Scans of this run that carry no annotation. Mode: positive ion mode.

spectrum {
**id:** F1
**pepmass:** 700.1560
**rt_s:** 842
Peak m/z	I
148.0615	53
313.1978	53
351.2256	60
375.2299	70
380.2416	73
402.2545	68
429.2899	73
431.2723	65
447.2940	50
448.2942	51
460.2969	68
518.3290	53
526.3504	69
532.3352	54
563.3759	60
607.3942	50
643.7502	50
644.3361	54
651.4050	59
691.7725	49
696.5007	49
696.7950	68
697.1251	72
697.4616	81
697.8008	100
697.9642	60
698.1414	86
698.4662	67
}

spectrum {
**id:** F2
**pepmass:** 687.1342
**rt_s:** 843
Peak m/z	I
108.0853	2
117.0893	2
157.1250	3
166.1312	2
175.1358	2
215.1437	2
247.8303	3
255.1581	2
315.1889	2
379.2391	3
380.2383	2
389.2526	6
409.2712	2
409.7700	2
447.2890	2
467.3051	4
467.8075	2
497.3238	2
505.3310	2
506.3292	2
563.3744	2
583.8766	2
642.4279	2
667.7928	2
679.4513	2
687.1321	100
}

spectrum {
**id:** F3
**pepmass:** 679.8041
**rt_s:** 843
Peak m/z	I
117.0932	51
157.1030	49
175.1324	31
186.1278	43
302.2064	36
313.1983	38
342.2158	35
371.2386	31
380.7473	33
387.2440	28
389.2493	39
408.2496	39
409.2643	55
438.2830	52
438.7853	51
447.2918	48
467.3027	100
467.8096	53
496.3304	43
505.3322	31
525.3452	38
525.8452	67
563.3740	30
661.4554	30
677.4618	67
677.7946	28
677.9501	59
678.1233	31
}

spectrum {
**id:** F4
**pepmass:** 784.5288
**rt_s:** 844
Peak m/z	I
117.0913	18
137.1035	5
157.1245	5
166.1286	8
175.1310	6
177.1048	7
252.1432	6
292.9884	6
343.2107	5
395.2523	7
447.2911	6
473.9859	5
493.2863	5
512.6564	5
607.7059	5
614.4000	8
679.4787	5
684.8008	6
730.8165	6
734.3560	6
735.8377	9
750.0795	5
765.1849	6
777.5020	5
781.5419	7
782.1039	5
784.5311	100
}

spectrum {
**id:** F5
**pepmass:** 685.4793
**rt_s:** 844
Peak m/z	I
115.0753	43
117.0909	56
157.1033	34
186.1232	38
197.1161	27
215.1488	31
233.1722	53
331.2048	33
380.7486	28
389.2509	31
409.2604	38
438.2877	44
447.2949	43
467.3110	36
505.3285	30
516.3572	29
525.3538	36
545.3660	28
561.3472	31
563.3712	63
619.4104	30
679.4566	68
680.4571	27
682.1198	49
682.4567	100
682.7863	36
683.1311	72
683.4597	66
}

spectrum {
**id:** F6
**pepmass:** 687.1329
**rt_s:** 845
Peak m/z	I
117.0899	2
175.1312	1
195.1540	2
233.1751	3
313.1988	2
342.2128	2
371.2362	2
380.2414	2
389.2482	3
409.2618	4
438.2819	2
438.7857	2
447.2889	3
466.3026	2
467.3049	2
496.3282	2
496.8355	2
497.3283	2
524.8497	1
525.3497	2
607.4016	2
621.4179	2
659.4455	2
680.4537	2
680.9889	2
685.4503	2
687.1331	100
}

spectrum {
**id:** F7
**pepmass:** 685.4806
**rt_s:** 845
Peak m/z	I
108.0845	43
117.0909	51
157.1233	51
166.1273	45
177.1162	47
186.1206	49
233.1766	43
313.1958	41
380.2531	63
380.7328	42
389.2520	63
409.2621	62
409.7708	42
424.2700	47
447.2920	55
467.3089	43
467.7974	43
496.3326	66
497.3321	42
505.3276	53
525.8406	44
563.3696	100
621.4189	63
679.4589	66
681.5565	48
682.1411	45
682.4559	100
683.1277	68
}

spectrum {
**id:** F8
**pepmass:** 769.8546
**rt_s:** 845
Peak m/z	I
117.0929	8
185.1138	6
233.1686	6
303.1518	5
311.2081	8
313.1888	6
329.1880	6
373.2511	6
391.2230	7
446.2856	9
455.3001	5
474.0467	6
518.8214	7
525.3514	7
548.0154	5
577.8937	6
624.4565	6
680.4748	6
695.4707	10
702.5137	6
711.1312	6
716.4760	20
725.9717	9
726.6804	5
737.3904	5
745.4994	6
766.8899	5
769.8555	100
}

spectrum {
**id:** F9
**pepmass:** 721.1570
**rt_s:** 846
Peak m/z	I
137.1084	5
175.1348	8
234.1778	6
331.2059	5
351.8925	5
359.2066	6
431.7720	10
438.2889	9
439.7961	5
447.2924	5
460.3053	5
489.3185	5
499.3252	5
622.4341	5
651.8042	6
662.9381	5
667.7964	5
668.1284	9
678.4154	5
701.4654	6
705.6757	5
706.7709	5
707.1987	5
710.8712	5
717.1410	5
717.4958	7
718.4752	7
721.1536	100
}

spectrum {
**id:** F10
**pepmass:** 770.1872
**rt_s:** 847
Peak m/z	I
117.0897	10
118.0113	6
157.1255	8
175.1328	10
176.1381	10
219.1476	7
244.1664	6
325.2101	6
389.2459	10
445.2955	6
447.2967	13
482.8064	6
507.3307	6
533.3438	6
562.8791	10
622.4373	6
639.6618	6
687.4650	8
716.4760	11
723.7756	7
729.2525	7
735.4786	6
741.1729	6
761.1249	7
764.7200	9
768.1305	6
768.2383	9
770.1845	100
}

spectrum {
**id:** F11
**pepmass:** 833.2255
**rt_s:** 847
Peak m/z	I
108.0853	12
175.1385	19
197.1078	11
437.2853	12
476.0464	12
487.3018	14
541.3271	13
586.3350	13
598.9267	12
599.8719	12
614.6583	12
620.5438	13
686.4459	12
687.1310	11
720.8231	11
721.5265	12
735.5126	12
736.1556	13
744.1938	12
747.4821	12
769.8579	12
775.5157	16
780.1519	12
780.2250	20
788.0162	14
799.9373	14
814.0599	12
833.2254	100
}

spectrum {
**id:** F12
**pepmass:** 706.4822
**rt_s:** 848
Peak m/z	I
115.0777	20
117.0936	18
157.1276	21
175.1352	25
186.1243	26
219.1593	16
389.2562	13
390.2552	15
395.2523	21
433.2611	21
447.2990	13
467.3211	18
505.3512	15
538.3300	13
564.3825	16
622.4387	19
652.4393	13
667.4549	17
677.7933	13
680.4565	13
686.8038	26
687.1333	15
687.4811	24
703.4732	22
703.7099	25
703.9498	29
704.1979	20
706.4787	100
}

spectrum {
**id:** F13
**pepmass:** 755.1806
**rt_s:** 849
Peak m/z	I
117.0921	10
175.1320	19
185.1191	11
233.1758	11
291.2130	10
343.2033	10
373.2518	9
387.2416	10
462.2739	9
477.2915	9
506.3116	10
584.3559	9
586.9133	9
594.3941	11
622.4141	10
700.7458	11
701.4518	13
701.4870	15
701.8073	16
702.1414	18
712.0229	9
721.1611	12
735.4891	13
737.4899	17
751.1949	10
751.5084	12
752.5145	12
755.1761	100
}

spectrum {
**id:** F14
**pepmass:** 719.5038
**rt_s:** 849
Peak m/z	I
99.0840	40
168.0607	39
225.1721	36
233.1783	48
373.2346	40
389.2521	49
431.2605	44
438.2924	55
460.7936	51
468.0556	40
477.2879	41
489.8182	58
505.3154	42
547.3488	38
547.8589	37
607.3987	36
634.9208	67
662.7996	47
667.4503	48
678.7160	38
679.4409	47
716.1508	100
716.4850	67
716.6026	40
716.8012	60
717.1558	86
}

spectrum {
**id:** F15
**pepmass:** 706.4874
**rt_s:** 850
Peak m/z	I
108.0845	10
157.1229	11
175.1317	15
186.1200	9
233.1714	7
331.2122	7
380.7444	6
388.2384	8
389.2504	7
409.2667	9
409.7737	7
438.2853	6
438.7867	6
447.2997	8
454.2432	6
511.8232	8
525.3542	8
599.4332	9
621.4125	10
649.1088	6
667.6907	6
680.4633	6
686.7896	9
687.1298	9
687.4721	12
703.9568	6
704.2130	9
706.4784	100
}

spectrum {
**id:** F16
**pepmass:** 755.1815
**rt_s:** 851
Peak m/z	I
157.1221	11
233.1736	8
313.1944	6
320.1763	6
389.2520	8
400.2614	9
402.2541	9
409.2703	7
412.7199	8
447.2929	7
467.8123	6
489.3339	6
502.3180	6
525.8411	8
554.8807	6
564.3834	6
592.3694	8
681.4835	8
696.7878	7
701.4681	10
701.7314	6
701.7948	9
709.4730	6
723.4993	10
735.8220	6
740.0191	6
752.1920	7
755.1797	100
}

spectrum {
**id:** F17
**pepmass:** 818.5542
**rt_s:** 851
Peak m/z	I
166.1313	8
175.1463	8
217.1312	7
283.1727	7
287.8605	7
290.1917	7
398.7698	7
446.2704	11
447.2873	9
461.2853	8
505.3414	9
539.3656	9
577.8650	9
621.4514	7
658.4211	8
700.9515	7
703.4671	7
706.4694	7
751.5244	8
755.1464	8
765.2043	8
770.1892	8
776.7570	9
809.1272	7
814.5285	8
815.1163	8
817.0377	8
818.5560	100
}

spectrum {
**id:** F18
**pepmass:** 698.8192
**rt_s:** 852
Peak m/z	I
117.0950	49
157.1024	52
157.1236	39
186.1232	44
215.1504	46
233.1777	56
271.1496	44
273.1836	53
302.2014	47
331.1997	46
351.7296	42
371.2377	38
380.2413	79
381.2413	48
389.2492	100
409.7668	39
429.2765	39
438.2903	62
438.7917	42
447.2914	63
496.3225	57
505.3281	38
554.3528	61
583.3882	38
583.8889	56
621.4039	40
696.8029	46
697.1321	46
}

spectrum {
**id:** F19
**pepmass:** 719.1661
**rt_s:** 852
Peak m/z	I
175.1328	80
233.1769	57
281.1869	45
380.2497	51
389.2394	64
409.0771	45
409.2864	53
409.7797	66
447.2903	90
460.8067	72
467.7974	65
489.3157	84
492.1203	49
496.3251	100
505.3450	67
525.3454	58
621.4235	58
656.9512	51
665.4343	55
678.4465	65
679.4678	58
704.2221	64
704.7134	49
715.7240	45
716.1455	75
716.4869	100
716.8220	64
717.1485	48
}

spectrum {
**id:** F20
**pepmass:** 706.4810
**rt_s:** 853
Peak m/z	I
115.0753	3
117.0919	3
175.1371	4
186.1198	3
195.1484	2
233.1716	3
313.1949	3
371.7346	3
389.2486	4
438.2862	4
438.7873	3
447.2881	3
467.3017	4
467.8034	2
496.3214	3
525.3421	3
563.3876	4
621.4265	6
622.4144	3
661.4333	2
667.1756	3
672.8749	3
679.4373	5
686.8025	3
703.4661	4
703.9638	5
704.7616	3
706.4788	100
}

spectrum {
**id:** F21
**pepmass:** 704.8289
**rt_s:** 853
Peak m/z	I
117.0908	38
175.1328	46
186.1212	36
215.1523	34
342.2114	38
371.2276	40
380.2404	38
409.2651	39
438.2883	37
447.2863	43
467.3038	64
496.3285	71
496.8343	32
497.3036	37
505.3239	51
525.3266	44
553.3649	37
554.3676	28
679.4576	79
691.8079	31
701.4780	45
701.8083	100
702.1492	52
702.7940	43
703.1434	34
}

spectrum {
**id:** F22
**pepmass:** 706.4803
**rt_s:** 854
Peak m/z	I
117.0899	2
157.0997	2
157.1247	2
175.1342	2
371.2415	3
389.2452	2
409.2592	2
438.2859	3
438.7803	2
467.3063	2
467.8061	2
495.3395	2
496.3297	4
497.3280	2
525.8434	2
564.3834	2
621.4147	4
679.4526	3
686.7937	2
703.4896	2
703.7059	2
704.2118	4
704.5020	2
704.7115	2
704.7493	2
706.4818	100
}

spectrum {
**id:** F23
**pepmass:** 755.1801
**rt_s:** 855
Peak m/z	I
115.0773	4
117.0939	7
331.2136	4
344.2069	4
395.2547	4
409.2677	4
482.3129	5
491.8068	3
505.3353	4
511.8412	3
513.3552	3
583.3723	4
641.4078	4
651.4226	4
664.0760	3
701.0989	3
701.8029	4
706.4807	5
706.8016	4
706.8411	3
714.7451	4
740.4847	3
749.1260	3
752.5009	5
752.6096	4
753.5365	3
755.1791	100
}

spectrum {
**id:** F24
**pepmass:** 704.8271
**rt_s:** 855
Peak m/z	I
117.0909	55
175.1324	42
186.1191	51
313.1950	45
371.2383	33
380.2425	100
389.2502	40
409.2627	57
438.2910	40
447.2904	79
467.8102	40
468.3134	33
496.3298	63
505.3292	33
525.8341	34
563.3681	38
621.4114	39
648.0882	44
679.4570	52
699.4686	34
701.4690	36
701.8121	62
702.1421	44
702.4779	49
}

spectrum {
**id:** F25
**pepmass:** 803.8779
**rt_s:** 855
Peak m/z	I
111.0412	8
187.1066	8
193.1352	7
220.2360	7
303.2072	7
352.7105	8
454.2517	7
467.2982	9
468.7879	7
513.3056	7
532.3170	7
555.8703	9
569.3520	7
584.3848	7
626.1335	7
626.7263	7
664.4145	7
749.1860	7
749.6872	8
750.1833	11
751.5356	7
752.2014	8
762.2837	7
764.0760	7
784.1926	7
796.4622	7
800.2075	7
803.8757	100
}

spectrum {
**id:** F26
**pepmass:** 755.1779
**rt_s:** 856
Peak m/z	I
186.1134	2
290.1577	2
359.7233	2
402.2548	2
427.2580	2
431.2633	3
438.2754	2
447.2910	3
453.7980	3
496.3258	3
505.3405	3
511.8232	2
527.6943	2
651.7330	3
697.4939	3
701.1411	2
704.2009	2
706.8163	3
714.7286	2
721.8225	2
729.9943	2
734.4910	2
739.4741	3
751.2574	4
751.7570	2
753.1682	2
753.4975	3
755.1784	100
}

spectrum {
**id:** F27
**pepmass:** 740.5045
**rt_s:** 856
Peak m/z	I
97.0619	6
133.0861	7
209.1328	6
215.1480	6
232.1235	8
255.1520	8
317.2133	6
389.2447	11
460.3034	9
499.2984	6
505.3647	7
525.3254	10
543.3710	7
555.3730	7
566.6958	6
642.6450	8
682.1132	7
682.1526	6
686.7950	9
687.1315	25
687.4727	8
708.3581	6
721.1382	6
738.2931	6
738.4893	9
738.7625	6
738.9999	6
740.5037	100
}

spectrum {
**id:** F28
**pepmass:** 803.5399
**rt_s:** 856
Peak m/z	I
159.1342	14
255.1544	10
345.2453	10
390.2277	11
407.9186	8
409.7737	9
454.7863	8
511.2966	8
516.8558	9
517.3265	9
520.8314	9
533.8454	12
553.3391	10
583.3883	8
604.3500	8
641.4271	11
672.6788	8
706.1246	14
706.4700	8
721.4910	8
737.4814	9
745.8125	18
746.1495	10
750.1645	12
750.6793	8
751.4593	11
801.0390	9
803.5452	100
}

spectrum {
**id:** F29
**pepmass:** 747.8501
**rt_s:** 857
Peak m/z	I
117.0935	42
175.1304	44
186.1333	32
233.1781	62
364.2220	32
366.2316	56
377.2420	32
380.2522	47
389.2560	44
415.7903	33
438.2751	38
438.7890	44
453.2881	42
489.8183	43
513.0035	32
515.3367	36
525.3401	46
545.3630	37
553.8639	43
561.0296	32
562.8848	35
679.4559	33
692.1064	44
703.7220	32
721.5007	34
745.4949	52
745.8318	100
746.1661	37
}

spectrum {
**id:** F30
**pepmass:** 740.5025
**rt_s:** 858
Peak m/z	I
166.1313	7
175.1310	8
209.1185	10
215.1464	6
335.2021	6
351.7284	6
361.2122	7
465.6693	6
467.3027	10
489.3158	6
503.9789	6
505.3265	6
517.3221	5
547.8643	7
554.3701	12
669.4568	6
686.4136	7
686.7897	9
687.1401	8
687.4608	8
721.1439	7
736.3752	6
736.8473	9
736.9863	6
737.2537	6
737.4941	7
738.5060	7
740.5042	100
}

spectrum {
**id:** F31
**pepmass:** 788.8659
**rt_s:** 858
Peak m/z	I
194.1129	12
261.9031	11
344.1997	10
374.1484	10
424.2677	10
438.2905	15
454.8077	9
460.3122	16
515.0659	10
518.3502	10
563.3531	10
598.9122	10
599.4042	15
622.4194	15
649.9663	11
657.9056	10
689.7421	9
706.1618	13
718.2181	10
727.3138	10
737.5311	11
747.0035	10
747.4877	16
780.5186	9
784.8564	16
785.5075	12
786.5348	16
788.8660	100
}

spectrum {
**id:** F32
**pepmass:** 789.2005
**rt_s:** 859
Peak m/z	I
186.1191	6
243.8043	5
345.2381	5
389.2415	5
395.7473	5
429.2841	6
429.7852	5
456.2945	5
463.2674	5
475.2934	5
514.5692	5
533.3488	7
544.5828	5
628.7711	6
658.4163	5
706.1545	7
707.4901	7
717.7543	5
735.4910	5
736.4812	5
737.5042	5
740.8629	5
764.0160	5
770.0128	5
772.5429	5
786.5666	5
787.5141	6
789.1973	100
}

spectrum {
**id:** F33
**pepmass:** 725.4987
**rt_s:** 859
Peak m/z	I
117.1073	9
138.1121	9
179.1168	17
233.1818	16
351.7172	9
405.2221	9
409.2637	17
438.2836	14
467.3012	16
468.3100	12
475.3130	9
478.0592	10
530.7480	11
558.0640	9
639.6570	10
661.4438	13
668.1324	10
672.1372	11
674.4157	9
679.4363	14
706.1463	14
706.4833	12
721.4972	9
721.7917	16
722.1391	14
722.2400	12
722.4772	23
725.4907	100
}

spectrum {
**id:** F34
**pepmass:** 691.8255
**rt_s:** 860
Peak m/z	I
108.0860	54
115.0771	34
117.0903	63
157.1233	52
159.1327	44
175.1330	100
190.9009	44
206.1449	38
233.1773	71
235.1621	34
331.2048	33
360.2068	32
371.2312	47
389.2507	45
391.2547	47
396.2384	35
435.9506	40
447.2891	40
466.2908	37
505.3389	43
517.3329	45
583.4080	35
621.3947	68
621.4250	48
688.1190	34
689.4650	35
689.7086	44
690.2441	33
}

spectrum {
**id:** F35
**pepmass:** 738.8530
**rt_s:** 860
Peak m/z	I
175.1321	71
186.1312	40
233.1738	48
351.2242	61
371.2362	42
371.7387	40
373.2324	56
409.2655	67
409.7739	57
410.7777	38
429.2903	41
438.2896	71
438.7892	50
447.2862	40
467.7933	53
489.3173	60
634.4029	36
665.4504	38
677.4652	39
687.7969	65
690.4689	38
735.5031	93
735.8389	84
736.1716	79
736.4938	100
736.8113	43
736.8510	48
736.9732	37
}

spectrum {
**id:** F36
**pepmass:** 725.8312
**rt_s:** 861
Peak m/z	I
175.1344	12
188.1064	4
233.1765	6
305.8711	5
322.2005	6
380.2477	6
389.2395	6
389.2638	7
409.2693	7
431.2841	4
433.2667	5
439.8087	6
447.2912	9
467.3120	7
467.8033	9
496.3295	5
505.3323	8
561.3445	5
630.0792	4
661.4666	4
667.4467	5
679.4539	5
695.4491	4
706.4829	8
707.1162	6
707.1497	6
722.8315	5
725.8269	100
}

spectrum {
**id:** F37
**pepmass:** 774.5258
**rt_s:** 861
Peak m/z	I
108.0854	7
215.1387	7
273.1787	6
284.8162	6
296.8678	6
376.2030	7
409.7628	8
429.2780	8
438.2980	10
454.7738	6
505.3194	7
518.3365	6
556.8610	6
586.7352	7
602.9078	6
609.0807	7
682.6988	7
716.8507	7
720.8156	11
721.1245	7
740.4703	7
744.1994	7
754.8520	6
769.8580	7
772.5140	6
772.7569	9
772.9843	9
774.5299	100
}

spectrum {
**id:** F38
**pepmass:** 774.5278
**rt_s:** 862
Peak m/z	I
117.0835	10
157.1248	10
185.0055	6
201.1321	7
336.1865	6
351.2262	6
375.1961	7
380.2480	9
389.2390	8
460.2957	6
467.3112	8
563.3746	7
583.8865	6
663.4249	6
687.1675	6
720.8091	7
721.1411	19
722.1434	6
729.7465	6
739.4696	9
755.5109	8
755.6661	6
767.5232	9
768.9800	6
769.4824	7
771.5395	15
772.7706	9
774.5238	100
}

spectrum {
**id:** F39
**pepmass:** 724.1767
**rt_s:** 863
Peak m/z	I
117.0927	26
137.1059	21
157.1034	25
175.1279	26
371.2318	22
380.7463	28
389.2484	44
409.2665	34
447.2937	30
467.3181	22
487.3105	22
526.3390	28
545.3724	22
621.4290	27
668.4640	21
677.4396	22
689.9667	31
720.8163	58
721.1552	100
721.5041	47
721.6194	27
721.7864	33
721.8323	50
722.1409	35
722.4861	26
722.6236	25
}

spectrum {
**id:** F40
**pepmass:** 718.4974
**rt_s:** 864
Peak m/z	I
117.0924	41
157.1012	32
157.1285	35
186.1251	35
244.1638	34
313.1909	32
371.2355	34
379.2392	36
380.2414	48
409.2634	72
437.2815	32
438.2801	78
438.7896	66
447.2958	31
466.2902	28
468.3037	30
487.8177	33
496.3310	100
554.8762	38
555.3683	28
563.3730	31
583.3871	48
621.4127	45
679.4301	33
680.4763	29
691.4992	28
716.4736	56
716.8254	48
}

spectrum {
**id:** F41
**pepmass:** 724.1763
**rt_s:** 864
Peak m/z	I
186.1214	61
215.1456	32
244.1710	40
351.2347	33
380.7473	35
389.2449	31
409.7691	33
410.2632	31
438.2840	61
447.2921	33
467.3129	38
467.8123	37
496.3192	41
563.3765	43
583.3944	37
621.4186	60
642.4180	30
679.4651	47
720.6307	32
720.8165	44
721.1535	100
721.4921	39
721.8199	75
722.4853	36
}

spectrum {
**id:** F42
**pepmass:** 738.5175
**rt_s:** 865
Peak m/z	I
117.0921	50
355.8234	42
371.2552	37
409.7633	62
424.7744	36
431.7867	40
446.6993	51
447.2913	63
460.2895	49
467.3006	75
474.2937	40
483.2774	37
502.6660	36
516.1864	36
525.3311	47
544.3643	37
575.3779	49
587.0532	39
682.1110	71
687.1101	37
696.4641	53
735.5066	95
735.8258	74
736.1669	100
736.4031	46
736.4807	71
737.0109	74
}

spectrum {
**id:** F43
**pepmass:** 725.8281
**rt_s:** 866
Peak m/z	I
108.0854	2
175.1331	3
186.1220	2
380.2436	4
389.2438	2
400.2656	2
409.2617	3
409.7819	2
438.2903	4
447.2891	3
467.3090	3
467.8194	2
468.3116	2
496.3332	3
497.3172	2
525.3458	3
554.3725	3
563.3754	2
621.4157	4
670.4542	2
679.4704	3
680.4398	2
681.4374	2
723.6733	2
725.8287	100
}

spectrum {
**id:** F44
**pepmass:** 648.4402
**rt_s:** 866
Peak m/z	I
115.0830	15
116.9006	11
117.0879	11
117.9614	11
184.8864	20
190.9675	12
199.2034	11
253.1557	11
286.8114	11
291.1723	12
341.1199	11
358.2039	14
380.9116	12
396.2502	12
421.2543	15
447.2892	11
466.2492	11
467.8105	12
481.2233	11
481.3326	12
503.3179	12
535.0896	15
545.3771	17
609.4832	11
612.3908	11
644.9175	13
645.4281	19
648.4407	100
}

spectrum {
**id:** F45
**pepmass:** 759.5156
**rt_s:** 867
Peak m/z	I
380.2438	21
416.2695	13
417.7691	14
451.2664	13
460.7952	24
487.5659	15
496.3235	19
703.1401	14
706.1444	52
706.4828	28
706.5184	24
706.8110	16
707.1462	17
718.1930	13
718.4843	15
731.8562	13
733.6663	13
741.2651	13
749.0992	13
749.9546	13
755.8250	22
755.8646	14
756.2792	13
756.9799	14
757.1767	15
757.4743	17
757.5217	23
759.5146	100
}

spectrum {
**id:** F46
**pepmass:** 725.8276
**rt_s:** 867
Peak m/z	I
108.0837	2
157.1205	2
175.1349	2
186.1199	2
232.1115	2
313.1972	2
331.2048	2
380.2503	2
389.2507	2
409.2626	2
410.2560	2
438.2864	2
447.2929	2
467.3062	2
467.8125	3
468.3097	2
495.8343	2
496.8239	2
497.3300	2
505.3376	2
554.3715	3
563.3727	2
612.9116	2
619.3845	2
621.4161	2
679.4586	2
722.6713	2
725.8262	100
}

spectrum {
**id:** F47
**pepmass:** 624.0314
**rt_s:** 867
Peak m/z	I
477.9885	5
540.0063	14
558.0145	4
622.0290	100
}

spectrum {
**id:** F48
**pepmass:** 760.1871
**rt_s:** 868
Peak m/z	I
137.1073	10
186.1578	11
224.1401	11
282.1957	9
342.6986	10
377.2422	14
382.7667	10
408.2661	10
422.7507	9
438.2754	13
525.7902	11
563.3784	9
659.1722	13
659.8929	12
661.9497	14
693.5211	9
706.1526	37
706.4772	14
717.9865	10
718.2513	14
740.8246	16
743.4830	10
743.7544	10
756.4907	12
757.2428	11
757.8234	10
758.5087	11
760.1797	100
}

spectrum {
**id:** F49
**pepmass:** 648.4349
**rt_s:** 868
Peak m/z	I
115.9622	10
129.0711	12
148.9833	10
158.0242	10
175.1280	12
184.9785	10
233.1800	16
241.0125	11
287.9990	12
295.9564	10
327.2107	10
351.2098	12
422.2966	10
438.7870	11
534.4868	10
548.0203	10
603.2353	10
605.1382	10
610.5060	11
617.0884	10
633.2655	13
634.2024	12
640.9311	12
643.5436	12
644.6700	10
645.4269	16
646.3386	13
648.4393	100
}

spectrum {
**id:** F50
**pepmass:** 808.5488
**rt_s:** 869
Peak m/z	I
175.1333	8
185.1193	9
186.1223	8
234.1446	8
273.1607	8
359.2216	9
380.2672	9
391.8927	9
458.2948	10
474.2983	8
496.3195	9
533.3489	9
536.0938	10
557.3684	8
615.7050	8
704.4601	8
727.4857	9
736.1860	9
740.0141	10
745.1663	9
755.1304	8
755.1796	8
755.5132	9
762.7568	8
766.1243	13
803.5666	10
805.7119	8
808.5525	100
}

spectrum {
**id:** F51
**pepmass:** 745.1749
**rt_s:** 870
Peak m/z	I
117.0900	16
232.8458	11
294.1787	12
308.9278	11
379.2317	11
380.2594	11
438.2835	11
452.8025	11
474.3026	12
522.8275	11
607.4022	11
619.4192	12
641.6770	12
686.7793	20
687.1339	12
687.7928	19
707.4478	11
707.7230	12
725.4830	30
725.8262	44
726.1670	28
726.4840	18
728.9733	11
731.4687	11
741.2003	12
741.8320	16
743.2675	15
745.1685	100
}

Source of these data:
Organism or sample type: Homo sapiens
MS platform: maXis
Method: aqueous extract, maXis
Material: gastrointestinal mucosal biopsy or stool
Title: Human dataset
